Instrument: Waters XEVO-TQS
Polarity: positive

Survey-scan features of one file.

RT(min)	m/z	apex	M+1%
7.63	415.243	1.3e8	-
7.63	415.307	1.3e8	-
7.63	415.371	1.3e8	-
7.63	414.795	1.3e8	-
7.63	414.731	1.3e8	-
7.63	415.051	1.3e8	-
7.63	414.859	1.3e8	-
7.63	414.667	1.3e8	-
7.63	414.923	1.3e8	-
7.63	414.987	1.3e8	-
7.63	417.036	1.3e8	-
7.63	415.435	1.3e8	-
7.63	414.603	1.3e8	-
7.63	416.972	1.3e8	-
7.63	417.100	1.3e8	-
7.63	416.908	1.3e8	-
7.63	415.499	1.3e8	-
7.63	416.844	1.3e8	-
7.63	417.164	1.3e8	-
7.63	416.779	1.3e8	-
7.63	414.539	1.3e8	-
7.63	416.715	1.3e8	-
7.63	417.228	1.3e8	-
7.63	415.563	1.3e8	-
7.63	416.651	1.2e8	-
7.63	417.292	1.2e8	-
7.63	416.587	1.2e8	-
7.73	359.666	1.3e8	-
7.83	360.370	1.3e8	-
7.83	361.587	1.3e8	-
7.87	359.730	1.3e8	-
7.97	359.986	1.3e8	-
7.97	359.794	1.3e8	-
7.97	360.370	1.3e8	-
8.00	359.858	1.3e8	-
8.04	359.922	1.3e8	-
8.04	360.306	1.3e8	-
8.07	360.114	1.3e8	-
8.17	147.262	1.3e8	-
8.17	146.494	1.3e8	-
8.17	146.622	1.3e8	-
8.17	360.050	1.3e8	-
8.17	359.922	1.3e8	-
8.17	144.445	1.3e8	-
8.17	360.178	1.3e8	-
8.17	147.326	1.3e8	-
8.21	359.986	1.3e8	-
8.24	358.385	1.3e8	-
8.24	359.858	1.3e8	-
8.24	360.306	1.3e8	-
8.24	360.242	1.3e8	-
8.24	610.007	1.3e8	-
8.24	363.123	1.3e8	-
8.24	362.227	1.3e8	-
8.24	654.695	1.1e8	-
8.28	610.071	1.3e8	-
8.28	610.135	1.3e8	-
8.28	610.199	1.3e8	-
8.28	609.943	1.3e8	-
8.28	610.263	1.3e8	-
8.28	610.327	1.3e8	-
8.28	610.391	1.3e8	-
8.28	610.455	1.3e8	-
8.28	610.519	1.3e8	-
8.28	610.583	1.3e8	-
8.28	610.647	1.3e8	-
8.28	610.711	1.3e8	-
8.28	609.879	1.3e8	-
8.28	609.623	1.3e8	-
8.28	609.687	1.3e8	-
8.28	609.751	1.3e8	-
8.28	609.815	1.3e8	-
8.28	610.775	1.3e8	-
8.28	610.839	1.3e8	-
8.28	611.800	1.3e8	-
8.28	611.864	1.3e8	-
8.28	611.928	1.3e8	-
8.28	611.992	1.3e8	-
8.28	612.056	1.3e8	-
8.28	612.120	1.3e8	-
8.28	612.184	1.3e8	-
8.28	612.248	1.3e8	-
8.28	612.312	1.3e8	-
8.28	612.376	1.3e8	-
8.28	610.903	1.3e8	-
8.28	610.968	1.3e8	-
8.28	611.032	1.3e8	-
8.28	611.096	1.3e8	-
8.28	611.160	1.3e8	-
8.28	611.224	1.3e8	-
8.28	611.288	1.3e8	-
8.28	611.352	1.3e8	-
8.28	611.416	1.3e8	-
8.28	611.480	1.3e8	-
8.28	611.544	1.3e8	-
8.28	611.608	1.3e8	-
8.28	611.672	1.3e8	-
8.28	611.736	1.3e8	-
8.31	613.272	1.3e8	-
8.31	613.208	1.3e8	-
